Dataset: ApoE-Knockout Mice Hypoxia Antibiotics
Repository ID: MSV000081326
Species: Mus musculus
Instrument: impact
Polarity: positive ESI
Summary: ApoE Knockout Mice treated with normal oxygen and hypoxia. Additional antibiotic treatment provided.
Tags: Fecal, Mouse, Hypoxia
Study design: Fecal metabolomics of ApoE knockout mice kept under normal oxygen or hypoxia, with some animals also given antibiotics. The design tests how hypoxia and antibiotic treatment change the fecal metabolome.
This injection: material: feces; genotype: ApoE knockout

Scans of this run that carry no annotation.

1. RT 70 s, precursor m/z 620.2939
540.0054	999
477.9869	374
558.0158	370
393.9710	279
475.9930	278
413.9768	199
455.9878	164
415.9711	148
331.9539	126
541.0083	104
351.9600	93
289.9433	79
353.9542	77
457.9802	69
309.9502	61
247.9307	58
329.9565	56
290.9282	54
125.9923	53
478.9850	53
333.9494	52
352.9425	49
287.9454	46
311.9474	46
416.9567	45
274.9323	44
395.9662	43
391.9720	43

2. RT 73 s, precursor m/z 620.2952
540.0060	999
477.9899	441
558.0150	376
393.9698	301
475.9929	285
415.9697	246
413.9771	205
455.9863	193
289.9445	153
331.9531	135
541.0099	135
351.9586	132
457.9828	74
373.9634	58
395.9678	56
186.9624	55
291.9381	52
311.9466	52
309.9523	51
602.0213	51
287.9462	50
353.9553	50
559.0229	50
125.9910	49
290.9270	45
333.9466	44
269.9365	44
206.9692	43

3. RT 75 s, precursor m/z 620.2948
540.0056	999
477.9889	453
558.0161	328
393.9709	273
455.9872	211
475.9935	209
413.9762	151
415.9716	134
351.9586	116
541.0082	115
331.9533	115
353.9581	83
289.9414	68
287.9484	66
411.9772	64
391.9753	63
125.9907	58
269.9377	57
395.9631	57
290.9280	56
352.9427	53
457.9845	53
204.9741	50
373.9630	49
333.9496	48
274.9306	44
354.9382	43
478.9869	43

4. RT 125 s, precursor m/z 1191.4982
462.2665	999
480.2770	727
498.2869	627
463.2692	317
481.2795	220
499.2892	179
516.2971	144
478.2618	129
337.2519	127
1031.5863	118
1013.5755	100
1111.5447	86
464.2680	84
1032.5886	77
1014.5809	60
514.2797	57
460.2502	56
338.2542	54
496.2713	52
517.3011	51
1112.5458	50
500.2880	50
482.2782	49
1033.5923	38
1029.5762	36
479.2646	36
1093.5342	34
995.5654	30

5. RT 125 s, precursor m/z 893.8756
462.2660	999
480.2763	462
463.2696	311
498.2871	291
337.2515	245
481.2791	132
499.2919	89
464.2670	89
478.2603	84
338.2560	60
319.2421	58
516.2950	57
227.1429	51
479.2627	41
482.2776	39
126.0204	38
460.2482	36
500.2867	34
208.0630	32
335.2339	30
514.2787	21
517.2987	17
465.2701	17
339.2583	16
355.2598	13
227.1782	12
496.2705	12
461.2559	12

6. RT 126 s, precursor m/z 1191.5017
462.2668	999
480.2768	722
498.2878	685
463.2692	297
481.2796	208
499.2894	157
516.2976	155
1013.5775	128
1031.5880	127
337.2513	110
464.2685	89
1014.5789	78
1111.5425	66
1032.5908	62
500.2863	61
482.2774	60
517.3011	49
1112.5479	46
1093.5292	44
1015.5778	35
338.2552	34
478.2610	33
1033.5963	32
1094.5442	30
995.5657	29
1113.5490	27
319.2412	21
514.2775	20

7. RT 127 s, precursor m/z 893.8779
462.2656	999
480.2762	380
498.2868	289
463.2688	272
337.2524	194
481.2791	111
464.2685	103
499.2886	59
338.2530	59
126.0211	50
319.2389	48
478.2598	45
227.1410	44
516.2964	42
482.2736	28
320.2457	28
208.0654	26
352.1562	24
517.2986	19
500.2837	16
159.1154	16
354.1759	15
462.1674	13
229.1548	12
295.2393	11
460.2562	10
420.2220	10

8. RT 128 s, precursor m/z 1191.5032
462.2658	999
480.2766	766
498.2876	613
463.2690	292
499.2906	204
481.2799	188
516.2969	142
337.2517	118
1031.5845	116
1013.5765	109
1111.5404	89
482.2796	87
1014.5834	67
464.2650	64
1032.5908	64
500.2891	55
1112.5438	55
478.2584	53
514.2822	46
517.2991	45
1033.5934	45
338.2540	40
1015.5762	37
496.2725	34
1113.5454	33
1093.5253	31
1094.5361	30
460.2529	30

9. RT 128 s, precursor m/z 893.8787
462.2663	999
480.2765	469
463.2691	355
498.2857	241
337.2520	240
481.2784	139
499.2896	104
464.2645	87
338.2548	75
478.2619	58
516.3029	57
319.2460	54
126.0222	49
482.2802	47
208.0657	45
500.2851	36
420.2221	36
368.1904	34
320.2465	33
462.1697	32
335.2358	31
185.1265	31
339.2576	31
354.1653	29
460.2507	29
517.2912	26
227.1793	25
479.2653	25

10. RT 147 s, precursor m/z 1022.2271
373.2733	999
355.2630	843
374.2764	222
356.2655	207
391.2830	129
337.2523	66
375.2798	41
392.2876	32
357.2691	26
817.5785	24
159.1160	22
161.1319	20
319.2415	19
338.2547	19
343.2610	19
818.5833	17
313.2148	17
409.2923	13
193.1216	12
345.2764	11
207.1378	11
371.2546	11

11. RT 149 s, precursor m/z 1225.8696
373.2745	999
355.2636	571
374.2770	227
391.2839	130
356.2664	114
337.2523	44
817.5800	34
392.2867	31
373.2401	26
375.2794	24
818.5823	17
357.2681	13
338.2553	12

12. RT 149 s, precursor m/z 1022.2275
373.2725	999
355.2625	770
374.2765	276
356.2637	239
391.2811	156
337.2504	116
392.2819	65
375.2827	50
817.5723	48
159.1168	41
409.2896	30
319.2441	29
338.2552	29
818.5827	25
173.1324	23
247.1671	22
356.1709	22
313.2164	21
389.2628	20
191.1429	20
307.1538	19
304.1823	19
151.1174	18
373.0786	18
295.2385	18
343.2581	18
819.5970	18
345.2800	18

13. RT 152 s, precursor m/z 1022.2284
373.2738	999
355.2632	687
391.2837	678
374.2766	224
392.2869	151
356.2657	144
337.2525	73
817.5793	45
375.2787	29
159.1164	26
818.5825	26
393.2890	20
357.2687	19
338.2555	19
343.2626	14
319.2414	12

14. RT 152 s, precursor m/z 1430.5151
391.2839	999
373.2729	926
355.2626	345
817.5803	232
392.2863	216
374.2762	209
818.5829	122
356.2653	85
393.2896	43
819.5842	40
337.2513	38
375.2802	36
357.2694	13
799.5706	13
159.1168	12

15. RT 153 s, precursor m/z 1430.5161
391.2835	999
373.2729	951
355.2625	480
392.2866	284
374.2764	279
817.5795	224
818.5817	148
356.2661	118
337.2514	50
819.5852	47
393.2894	42
375.2791	35
343.2642	25
357.2705	22
799.5638	19
409.2959	16
159.1172	15
338.2537	14
820.5916	10

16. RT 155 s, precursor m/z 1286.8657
373.2734	999
391.2820	851
355.2619	553
413.3039	370
374.2761	234
392.2867	170
357.2758	132
415.3200	132
356.2650	115
431.3134	87
414.3081	78
337.2523	60
409.2920	60
416.3173	55
375.2845	53
395.2956	53
432.3156	49
841.6147	49
405.2632	39
433.3304	38
389.2646	37
393.2878	37
817.5798	37
407.2766	37
783.5784	36
818.5864	33
434.3357	31
204.0860	30

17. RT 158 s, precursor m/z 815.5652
373.2728	999
355.2623	809
374.2760	240
371.2572	237
353.2467	208
389.2676	197
356.2665	177
335.2367	121
407.2772	121
337.2501	83
354.2498	72
391.2810	65
372.2590	61
390.2709	55
343.2612	47
247.1680	40
261.1850	38
408.2811	38
159.1156	38
245.1533	37
161.1316	36
375.2786	34
357.2701	32
147.1159	30
336.2391	29
207.1384	29
221.1528	28
231.1725	28

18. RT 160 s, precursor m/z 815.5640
355.2616	999
373.2729	870
389.2668	650
353.2462	432
371.2564	339
356.2656	290
335.2370	205
374.2729	159
390.2706	138
354.2490	137
372.2608	127
407.2765	111
408.2806	109
337.2523	98
343.2627	87
159.1155	83
195.1384	65
145.1028	59
391.2787	58
245.1511	57
133.1017	57
161.1304	56
184.0712	53
231.1762	53
189.1285	52
247.1695	49
357.2664	48
429.2638	47

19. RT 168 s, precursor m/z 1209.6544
615.3147	999
617.3280	417
616.3170	407
313.1520	349
325.1516	210
618.3312	143
619.3398	58
202.0831	55
314.1544	52
315.1674	46
490.2310	39
326.1554	31
327.1675	22
303.1694	20
620.3436	16

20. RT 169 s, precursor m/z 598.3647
180.1019	999
181.1050	211
303.1697	125
304.1717	53
124.0755	32
470.2616	30
305.1812	28
345.1786	26
471.2664	22
182.1063	22
126.0900	18
166.0856	11

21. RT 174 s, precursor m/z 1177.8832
357.2789	999
358.2819	212
375.2889	210
339.2671	44
376.2917	43
359.2847	27
243.2096	15
340.2712	11
195.1370	11
749.5681	10

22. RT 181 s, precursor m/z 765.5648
357.2780	999
355.2620	855
373.2724	584
373.1976	357
309.2537	354
184.0735	340
356.2661	323
375.2164	224
358.2836	191
371.2541	181
374.2783	163
327.2699	156
391.2851	150
337.2546	132
335.2376	126
413.2646	126
163.1494	123
374.2004	123
193.1194	117
310.2640	107
325.2518	107
185.0724	105
373.1569	104
392.2887	102
133.1010	99
245.1561	99
235.1695	95
217.1889	92

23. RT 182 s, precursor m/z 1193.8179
413.2643	999
414.2655	279
411.2495	149
803.5378	139
804.5474	62
415.2749	53
431.2787	43
414.1709	34
412.2541	33
355.2679	31
803.4625	31
356.2739	29
168.0668	28
801.5134	26
416.2786	25
782.5945	25
288.2859	24
315.3256	24
738.3974	23
313.1848	22
826.9478	22
157.0549	22
184.0655	22
203.1196	21
253.1509	21
779.3741	21
215.1649	21
754.2115	21

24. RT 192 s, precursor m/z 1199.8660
415.2822	999
416.2852	257
433.2927	185
807.5726	136
808.5750	77
434.2950	44
417.2877	35
809.5793	22

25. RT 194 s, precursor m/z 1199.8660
415.2819	999
416.2853	237
433.2917	207
807.5729	158
808.5772	75
434.2950	61
417.2876	32
809.5779	25
357.2774	14

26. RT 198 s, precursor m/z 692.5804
282.2789	999
283.2808	182
300.2877	115
252.2678	97
284.2872	47
264.2676	46
302.3066	39
357.2749	27
301.2911	26
211.2052	23
265.2594	21
253.2742	19
285.2951	17
95.0843	15
97.1022	14
297.1875	13
121.1003	13
283.2206	12
173.1324	12
135.1171	11
299.2020	11
303.1615	11
265.2158	10
689.4209	10
319.1883	10

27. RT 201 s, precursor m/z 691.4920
282.2783	999
357.2780	666
283.2816	252
358.2812	223
253.1949	165
299.2000	119
215.1810	86
300.2880	76
252.2669	76
339.2675	70
195.1353	59
175.1466	55
135.1158	51
211.1478	48
181.1217	45
161.1327	42
321.2546	41
221.1492	37
243.2128	37
189.1647	34
207.1389	32
373.2723	31
355.2643	30
163.1464	29
149.1327	28
211.2089	28
359.2846	28
264.2683	28

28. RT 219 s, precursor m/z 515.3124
459.2469	999
104.1063	460
313.2729	327
146.9815	302
460.2506	129
415.2223	64
86.0961	48
314.2754	45
184.0734	39
164.9934	26
176.9900	23
216.9777	18
478.3353	18
240.0997	16
95.0854	16
459.9212	16
121.1005	14
258.0337	14
277.1794	14
334.9600	13
459.1369	13
478.2491	13
221.0158	12
341.2886	12
211.1497	11
437.1909	11
513.3118	11
236.9821	11

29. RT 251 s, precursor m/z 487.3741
487.3742	999
466.2281	119
159.1130	96
417.2108	86
191.1844	82
111.0953	78
204.1170	70
318.3136	70
137.1221	68
191.0454	68
343.3116	68
112.0777	66
415.2322	66
116.0526	64
172.0641	64
173.0188	64
204.0971	64
285.2879	64
130.1543	62
132.0971	62
221.1532	62
413.1086	62
152.0689	60
207.1411	60
234.1071	60
451.2686	60
211.0956	58
259.0954	58

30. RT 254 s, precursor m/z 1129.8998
359.2941	999
360.2975	257
341.2833	153
323.2728	49
195.1372	43
263.1997	40
342.2869	39
149.1324	36
223.1680	35
177.1637	35
169.1227	34
361.3011	34
209.1536	33
245.2261	31
249.1844	29
163.1473	27
135.1158	27
277.2150	26
191.1786	25
205.1952	22
137.1327	20
237.1839	19
324.2771	17
699.5687	16
203.1790	15
151.1477	15
235.1692	15
756.5543	13

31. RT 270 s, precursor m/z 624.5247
622.0287	999
323.2545	689
540.0046	150
324.2573	114
558.0149	72
477.9910	64
475.9891	49
393.9696	42
415.9711	32
455.9901	32
289.9436	29
541.0091	27
325.2600	27
413.9755	26
351.9631	24
331.9532	22
457.9818	18
478.9914	18
285.9544	14
352.9409	13
539.9301	13
621.8304	13
353.9523	13
336.9433	12
333.9484	12
247.9318	11
267.9371	10
290.9258	10

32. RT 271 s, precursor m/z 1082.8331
782.5650	999
783.5711	474
146.9814	448
723.4924	438
599.4996	252
724.4969	204
780.5508	149
784.5739	141
600.5048	104
577.5197	97
597.4787	79
781.5598	79
721.4805	74
86.0932	49
722.4902	44
164.9863	41
725.5059	40
578.5196	39
598.4904	39
415.2286	38
783.3826	37
783.4243	31
601.4940	28
458.3204	27
526.3259	26
81.0688	24
785.5651	24
723.3954	24

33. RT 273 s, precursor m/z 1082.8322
782.5660	999
783.5669	362
723.4945	298
146.9814	284
599.5037	216
780.5446	174
784.5754	153
724.4931	133
781.5511	85
721.4739	78
600.5049	70
578.5200	56
577.5152	52
86.0964	41
184.0698	41
782.4174	34
345.2292	32
784.4872	30
724.3743	29
725.5052	28
723.3539	27
597.4847	27
598.4930	24
138.0588	23
783.0496	23
149.9912	23
599.2341	22
785.5756	22

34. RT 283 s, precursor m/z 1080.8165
782.5656	999
783.5678	793
146.9810	443
723.4894	417
599.5021	298
784.5715	226
780.5474	168
724.4893	155
781.5524	154
597.4868	104
600.5062	101
577.5177	88
785.5866	80
578.5270	74
164.9922	53
781.4777	49
721.4748	48
722.4894	48
783.4711	47
579.5289	43
601.5081	43
725.4972	42
86.0957	40
165.9957	37
147.9810	33
343.2119	32
575.4617	32
783.2631	31

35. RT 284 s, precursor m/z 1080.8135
782.5659	999
783.5715	534
723.4921	418
146.9818	402
599.4999	214
724.4947	155
784.5694	155
780.5468	139
600.4944	112
721.4745	102
577.5100	93
781.5453	76
164.9928	73
785.5784	62
725.5095	58
86.0956	52
780.4301	45
597.4756	43
577.4449	41
601.5193	41
575.5060	40
782.2853	36
601.5028	34
784.4186	34
151.1495	33
530.2134	33
782.8235	32
206.0621	31

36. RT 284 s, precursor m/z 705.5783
321.2387	999
184.0726	425
322.2399	183
323.2491	79
321.1761	34
565.5259	33
177.1099	32
169.0353	30
313.2761	27
323.2227	25
395.1752	24
339.2882	24
134.0870	22
124.9985	21
405.1996	21
408.2018	21
703.4979	21
312.0246	20
89.0613	20
279.2575	20
367.2365	20
104.1020	19
195.0032	19
247.1730	19
409.2848	19
457.3217	19
319.1848	18
518.0819	18

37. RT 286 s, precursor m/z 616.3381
321.2397	999
616.3333	383
297.0884	179
133.0859	178
322.2496	142
177.1126	94
344.0858	92
540.0140	84
415.2507	76
371.2192	71
310.1008	69
342.0769	67
89.0536	66
181.0547	66
299.2199	66
343.2199	66
160.1169	64
87.0417	63
281.2480	63
416.2598	63
310.0579	61
343.1678	61
346.0734	59
215.0436	58
316.2069	58
131.0673	56
149.0951	56
215.1708	56

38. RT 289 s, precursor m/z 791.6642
184.0733	999
425.3375	230
407.3288	194
185.0759	150
408.3285	96
426.3375	42
788.6189	38
789.6179	34
86.0969	27
124.9981	24
186.0810	24
605.5519	23
608.3156	22
409.3347	21
98.9884	21
481.3361	19
159.1105	18
214.0850	18
735.4929	18
111.1184	17
339.2860	17
104.1066	16
448.3447	16
789.5283	16
78.0123	16
425.1414	16
615.7842	16
184.0129	15

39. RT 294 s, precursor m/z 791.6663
184.0733	999
407.3268	264
425.3390	219
185.0740	93
408.3321	92
426.3423	39
86.0992	29
104.1076	29
339.2868	24
425.2648	22
408.2859	22
788.6093	22
186.0763	22
448.3535	20
146.9841	19
425.2787	19
217.1383	17
407.2589	15
427.3477	15
426.2891	14
409.3304	13
98.9884	13
611.5001	12
85.0266	11
735.4841	11
508.3390	11
126.0033	11
181.0280	11

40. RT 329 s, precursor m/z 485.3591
485.3591	999
321.2770	125
187.0734	30
166.0934	28
322.2809	28
205.0785	16
197.0856	15
185.1343	14
95.0867	13
177.0604	12
266.2237	12
483.3477	12
165.0914	12
453.3573	12
237.1028	11
189.1278	11
219.1855	11
101.0586	10
109.0604	10
151.0761	10
168.1012	10
188.0688	10
203.1052	10
450.0772	10
134.0591	10
186.1871	10
205.1199	10
222.1525	10

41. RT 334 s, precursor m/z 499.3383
499.3349	999
184.0742	132
497.3239	99
254.1317	86
481.3266	72
304.1809	67
86.0951	64
145.1028	62
84.0816	59
181.0359	57
443.2547	57
183.0806	55
165.0861	54
175.0759	54
494.2620	54
190.1698	51
236.0852	51
245.1920	51
313.2180	51
482.3434	51
441.3366	49
479.3872	36
483.3362	34

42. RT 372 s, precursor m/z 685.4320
685.4325	999
184.0724	684
683.4781	128
666.6343	108
221.1176	98
146.9830	96
97.0551	89
214.0213	89
299.2139	81
127.1098	79
258.1899	79
682.4694	79
255.2113	74
188.1020	70
253.1912	70
284.1387	70
99.0804	68
442.1610	68
240.2004	66
258.1624	66
291.0956	66
391.2498	66
496.2528	66
608.3792	66
135.0846	64
140.0642	64
191.1266	64
125.0847	57

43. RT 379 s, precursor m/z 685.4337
685.4353	999
184.0738	533
121.0935	142
682.6345	115
86.0948	106
144.0898	99
553.3378	95
270.2807	90
322.2122	90
149.1339	88
252.2676	85
233.1177	83
389.2003	83
153.1280	81
239.1399	81
301.1965	81
563.3800	81
172.1189	79
447.2901	79
282.2713	77
505.3274	77
97.1022	74
159.1129	74
280.2682	74
192.1134	72
217.0941	72
238.1217	72
254.2927	72

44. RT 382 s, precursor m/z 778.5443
184.0734	999
146.9816	523
599.4993	290
723.4941	215
577.5169	214
164.9914	95
185.0760	79
467.2534	70
597.4849	41
723.3869	36
123.1166	34
339.2896	34
526.3228	33
104.1074	30
109.1014	30
86.0968	29
778.5419	28
577.5788	28
724.4894	23
147.0281	22
478.3226	20
776.5285	19
204.1312	19
247.8308	19
127.0762	18
578.5185	18
467.1944	18
598.5054	18

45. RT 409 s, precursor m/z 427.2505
247.0106	999
232.9953	987
229.0009	608
231.0174	598
165.0902	588
213.0072	542
197.0102	495
179.0003	484
427.2505	462
194.9962	364
164.9838	351
198.9905	312
265.0711	312
196.9750	307
248.0085	282
214.9841	269
216.9988	265
210.9897	242
248.9965	223
164.0856	217
233.9999	217
180.9815	175
281.0716	175
234.9928	168
205.1207	165
191.1076	153
301.0834	138
198.0141	136

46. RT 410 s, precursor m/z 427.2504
165.0904	999
247.0110	707
213.0077	515
232.9949	488
229.0002	470
194.9972	423
179.0016	405
427.2500	355
197.0110	267
231.0169	217
214.9852	205
216.9995	186
164.0847	182
149.0959	180
164.9831	179
265.0735	177
198.9907	171
177.0902	164
234.9985	159
281.0704	157
180.9807	154
191.1075	149
197.9778	145
248.9976	140
230.0022	127
205.1209	124
230.9817	113
183.9967	111

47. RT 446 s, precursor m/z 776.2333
355.0701	999
359.0280	866
299.0613	690
223.0647	612
429.0876	413
167.0540	387
371.1026	327
356.0689	316
360.0269	316
357.0652	261
303.0212	230
285.0087	223
184.0729	206
297.0829	197
341.0141	188
373.0812	186
361.0256	177
281.0529	159
266.9957	157
445.1109	150
225.0489	139
372.0957	128
282.2723	122
430.0898	115
198.0938	113
286.0103	113
301.0592	108
431.1117	102

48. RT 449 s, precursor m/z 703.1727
184.0744	999
701.5253	249
496.3255	244
331.2098	181
561.4894	181
117.0924	179
389.2488	162
98.9854	152
233.1748	152
447.3025	152
505.3341	149
409.2687	146
680.4636	146
89.0636	135
467.3097	135
87.0492	130
185.0693	127
670.9318	116
700.4465	116
177.1638	111
265.2609	111
439.2770	108
679.4570	108
157.1221	106
506.3396	106
351.7349	103
505.2761	100
204.1372	97

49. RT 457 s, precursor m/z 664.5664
664.5645	999
618.6042	703
648.6115	635
250.2547	483
523.4705	483
309.2836	466
524.4607	466
432.2887	432
177.1080	423
234.1499	390
600.5730	390
594.5201	381
87.0435	372
600.5317	364
389.1887	356
255.1605	339
250.2097	313
541.3633	313
337.3089	296
635.4029	296
264.2700	288
311.3047	288
569.3539	288
109.1020	279
268.2658	279
331.2210	279
128.0298	271
202.1179	271

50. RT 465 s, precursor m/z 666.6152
666.6179	999
664.5615	274
264.2652	253
648.6052	214
115.0785	176
600.5656	128
649.5958	116
268.2571	113
95.0895	104
238.2616	101
402.3765	96
495.2553	94
99.0803	91
523.4691	91
524.4802	91
250.1718	89
282.2453	89
316.1995	89
650.5812	89
552.2986	87
663.9518	87
440.2071	84
73.0102	82
89.0616	82
110.0984	82
129.0366	82
250.2542	82
609.3943	82

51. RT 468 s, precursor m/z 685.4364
685.4371	999
553.3337	113
682.6216	94
282.2751	87
300.2825	85
682.5266	83
88.0442	79
349.3228	79
487.3292	77
403.2006	72
461.3084	72
313.2067	70
111.1186	68
349.2744	62
355.0555	62
278.1392	60
665.4449	60
136.1168	59
523.4539	59
227.2001	57
295.2833	57
551.3015	57
636.4031	57
667.4658	57
390.2560	53
497.2734	53
492.3263	49
546.4581	47

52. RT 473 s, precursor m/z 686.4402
686.4373	999
666.6440	157
233.1836	98
684.6211	96
666.5822	92
498.2815	90
545.4598	90
282.2869	82
668.5398	82
683.5533	75
235.1322	73
682.0695	71
252.2664	69
123.1140	65
163.1423	65
359.0369	65
209.1984	63
368.2868	63
405.2100	63
643.4360	63
155.9588	61
318.3039	61
448.2961	61
109.1020	59
254.2993	59
546.4611	59
175.1313	57
310.2858	57
